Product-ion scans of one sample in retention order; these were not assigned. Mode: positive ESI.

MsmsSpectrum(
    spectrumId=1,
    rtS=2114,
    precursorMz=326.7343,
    peaks={77.044: 6, 98.985: 100, 151.058: 7, 152.058: 32, 168.060: 5, 174.996: 39, 228.090: 33, 251.046: 29}
)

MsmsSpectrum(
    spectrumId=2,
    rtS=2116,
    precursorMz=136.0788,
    peaks={50.019: 7, 51.026: 21, 65.041: 62, 68.983: 14, 77.041: 23, 91.053: 12, 92.047: 13, 93.059: 4, 107.077: 14, 108.003: 6, 109.010: 100, 119.035: 5, 120.080: 47, 121.087: 15}
)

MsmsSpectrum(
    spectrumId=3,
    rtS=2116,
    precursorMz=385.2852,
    peaks={55.057: 7, 67.058: 5, 69.073: 6, 71.093: 8, 81.070: 10, 84.090: 13, 95.093: 4, 109.098: 7, 123.118: 5, 138.135: 6, 304.313: 7, 322.315: 27, 324.334: 17, 338.343: 13, 339.342: 100, 339.367: 5, 385.287: 7}
)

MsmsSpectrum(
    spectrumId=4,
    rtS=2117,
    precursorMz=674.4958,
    peaks={227.130: 15, 311.300: 17, 483.364: 22, 639.436: 100, 674.494: 39}
)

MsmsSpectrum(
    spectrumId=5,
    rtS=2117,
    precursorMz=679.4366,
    peaks={563.490: 100, 633.436: 53}
)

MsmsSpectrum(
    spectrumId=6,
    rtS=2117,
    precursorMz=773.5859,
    peaks={256.821: 2, 283.265: 16, 284.269: 9, 756.572: 6, 773.587: 100}
)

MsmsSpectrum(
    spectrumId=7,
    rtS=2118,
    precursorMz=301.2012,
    peaks={95.086: 15, 255.139: 100, 258.083: 50}
)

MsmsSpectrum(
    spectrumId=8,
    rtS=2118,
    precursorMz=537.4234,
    peaks={73.050: 14, 147.063: 22, 207.035: 26, 208.039: 10, 248.978: 7, 248.991: 17, 249.990: 18, 266.012: 22, 266.027: 11, 281.057: 100, 282.051: 84, 282.274: 11, 299.301: 8, 326.968: 12, 327.963: 32, 342.009: 4, 415.033: 23, 416.043: 23, 504.109: 40, 504.123: 27}
)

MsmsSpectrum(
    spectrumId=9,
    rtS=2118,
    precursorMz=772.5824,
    peaks={196.858: 6, 283.242: 6, 283.266: 49, 772.586: 100}
)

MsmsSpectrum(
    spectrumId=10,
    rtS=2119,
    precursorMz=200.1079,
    peaks={53.044: 6, 55.058: 39, 67.058: 33, 69.071: 27, 70.064: 9, 70.068: 46, 71.051: 13, 81.034: 9, 84.044: 5, 84.084: 61, 94.063: 15, 126.096: 67, 136.075: 24, 147.115: 19, 154.081: 83, 154.158: 50, 170.074: 20, 182.120: 100}
)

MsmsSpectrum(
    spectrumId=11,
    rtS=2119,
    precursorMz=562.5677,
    peaks={80.949: 17, 256.809: 24, 281.288: 97, 281.313: 80, 282.263: 16, 282.289: 100, 527.357: 22}
)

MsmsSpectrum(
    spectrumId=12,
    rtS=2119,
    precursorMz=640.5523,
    peaks={244.831: 3, 256.262: 14, 256.815: 1, 269.250: 1, 282.271: 4, 283.255: 6, 622.527: 7, 640.545: 100}
)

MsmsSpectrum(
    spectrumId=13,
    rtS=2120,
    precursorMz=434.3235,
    peaks={82.947: 2, 120.094: 1, 388.304: 27, 388.325: 19, 407.303: 7, 434.327: 100}
)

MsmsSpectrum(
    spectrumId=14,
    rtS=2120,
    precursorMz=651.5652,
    peaks={70.066: 2, 111.114: 1, 115.087: 5, 133.097: 1, 237.230: 1, 305.297: 1, 333.294: 3, 351.301: 18, 352.283: 3, 369.312: 12, 377.300: 3, 397.340: 3, 633.558: 5, 633.576: 1, 651.563: 100}
)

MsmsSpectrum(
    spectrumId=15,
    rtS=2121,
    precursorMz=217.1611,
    peaks={69.072: 30, 126.091: 100, 127.096: 20, 144.077: 85, 155.067: 22}
)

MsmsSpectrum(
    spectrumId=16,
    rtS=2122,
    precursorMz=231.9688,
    peaks={72.041: 15, 110.064: 36, 214.098: 100}
)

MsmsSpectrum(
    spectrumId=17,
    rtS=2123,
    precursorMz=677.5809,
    peaks={70.065: 2, 115.086: 4, 116.073: 2, 159.078: 1, 263.243: 2, 332.280: 1, 359.297: 3, 359.314: 1, 377.318: 13, 378.301: 5, 395.333: 12, 413.327: 1, 659.566: 8, 659.590: 2, 675.417: 2, 677.582: 100}
)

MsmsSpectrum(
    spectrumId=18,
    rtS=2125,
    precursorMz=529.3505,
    peaks={123.043: 5, 297.218: 100, 529.348: 72}
)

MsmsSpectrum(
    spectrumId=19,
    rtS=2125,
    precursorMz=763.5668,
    peaks={533.334: 7, 695.516: 23, 695.548: 3, 727.507: 8, 763.572: 100}
)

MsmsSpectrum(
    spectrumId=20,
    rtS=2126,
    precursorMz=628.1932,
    peaks={73.048: 9, 207.029: 38, 223.065: 22, 265.024: 7, 266.997: 56, 268.977: 4, 281.052: 34, 341.008: 15, 341.027: 5, 355.069: 100, 371.102: 63, 371.127: 5, 404.134: 5, 429.079: 8, 429.092: 16, 445.130: 34, 516.249: 6}
)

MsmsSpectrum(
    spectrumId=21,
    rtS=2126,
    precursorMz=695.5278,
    peaks={413.271: 22, 413.297: 5, 439.288: 21, 695.529: 100}
)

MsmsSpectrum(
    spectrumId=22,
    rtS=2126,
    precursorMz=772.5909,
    peaks={73.031: 29, 221.091: 100, 283.261: 57}
)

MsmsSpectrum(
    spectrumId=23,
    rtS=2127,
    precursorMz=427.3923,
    peaks={67.059: 15, 95.089: 53, 105.073: 55, 109.098: 56, 123.111: 100, 175.144: 24}
)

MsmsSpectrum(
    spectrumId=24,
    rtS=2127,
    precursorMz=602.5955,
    peaks={254.828: 10, 295.303: 20, 295.317: 3, 602.596: 100}
)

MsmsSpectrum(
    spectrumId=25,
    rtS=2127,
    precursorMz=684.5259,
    peaks={73.052: 12, 147.065: 21, 207.037: 21, 221.078: 10, 221.092: 8, 266.996: 11, 281.055: 18, 283.274: 16, 324.991: 6, 340.995: 10, 341.017: 37, 341.033: 10, 355.045: 4, 355.071: 69, 397.302: 7, 400.977: 8, 429.088: 100, 537.479: 19, 537.519: 24, 684.529: 27}
)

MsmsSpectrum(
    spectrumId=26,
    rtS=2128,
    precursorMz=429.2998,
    peaks={83.088: 5, 121.107: 5, 321.314: 19, 338.344: 100}
)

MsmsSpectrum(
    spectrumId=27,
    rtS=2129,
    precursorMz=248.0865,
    peaks={98.094: 29, 125.094: 36, 134.096: 6, 156.084: 12, 212.127: 23, 230.138: 100}
)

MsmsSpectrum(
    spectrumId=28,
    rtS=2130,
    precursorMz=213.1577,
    peaks={91.051: 5, 140.048: 16, 152.053: 20, 155.059: 13, 167.056: 7, 168.068: 7, 169.076: 26, 169.081: 19, 179.062: 29, 194.068: 6, 195.082: 62, 196.086: 100, 197.095: 98, 211.097: 84}
)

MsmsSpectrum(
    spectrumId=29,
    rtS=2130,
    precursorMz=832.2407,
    peaks={207.028: 2, 221.078: 4, 256.822: 5, 281.045: 32, 341.023: 15, 355.060: 44, 355.083: 17, 670.538: 17, 832.229: 100}
)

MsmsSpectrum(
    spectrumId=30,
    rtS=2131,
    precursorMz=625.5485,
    peaks={333.284: 4, 351.290: 4, 625.543: 100}
)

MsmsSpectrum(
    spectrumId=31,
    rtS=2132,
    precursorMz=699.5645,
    peaks={137.066: 3, 426.328: 6, 699.566: 100}
)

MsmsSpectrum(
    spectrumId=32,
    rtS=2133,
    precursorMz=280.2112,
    peaks={65.039: 16, 78.045: 5, 93.037: 9, 94.037: 10, 121.031: 14, 122.029: 10, 133.021: 4, 149.022: 100, 150.026: 86, 152.062: 4, 155.079: 4, 172.038: 7, 173.058: 6, 174.049: 11, 174.061: 5, 183.039: 6, 200.031: 7, 201.047: 54, 202.047: 74}
)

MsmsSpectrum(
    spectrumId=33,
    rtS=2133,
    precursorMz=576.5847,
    peaks={295.311: 30, 576.583: 100}
)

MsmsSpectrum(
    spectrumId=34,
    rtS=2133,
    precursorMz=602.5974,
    peaks={219.176: 57, 295.312: 100}
)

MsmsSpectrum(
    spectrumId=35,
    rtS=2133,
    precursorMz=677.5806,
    peaks={70.065: 3, 115.086: 4, 116.076: 2, 263.242: 2, 359.297: 2, 377.309: 9, 377.323: 14, 377.339: 2, 378.296: 2, 378.318: 3, 395.314: 3, 395.342: 1, 397.339: 2, 659.526: 1, 659.582: 13, 677.577: 100}
)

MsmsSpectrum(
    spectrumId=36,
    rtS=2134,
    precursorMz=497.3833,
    peaks={57.074: 100}
)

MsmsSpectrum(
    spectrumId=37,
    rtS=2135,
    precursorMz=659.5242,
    peaks={336.208: 15, 497.384: 11, 498.382: 100, 642.458: 16}
)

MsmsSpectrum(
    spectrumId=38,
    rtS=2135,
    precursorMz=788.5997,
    peaks={133.083: 1, 313.280: 4, 441.323: 2, 771.557: 3, 771.583: 6, 788.606: 100}
)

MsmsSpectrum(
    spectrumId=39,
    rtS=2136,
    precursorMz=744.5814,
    peaks={313.297: 26, 313.311: 79, 727.572: 100}
)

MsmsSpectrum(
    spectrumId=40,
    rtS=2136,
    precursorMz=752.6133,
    peaks={716.441: 100}
)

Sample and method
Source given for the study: vinegar
Instrument: Agilent 5977B,  TripleTOF5600
Sample: material: commercial vinegar
Dataset: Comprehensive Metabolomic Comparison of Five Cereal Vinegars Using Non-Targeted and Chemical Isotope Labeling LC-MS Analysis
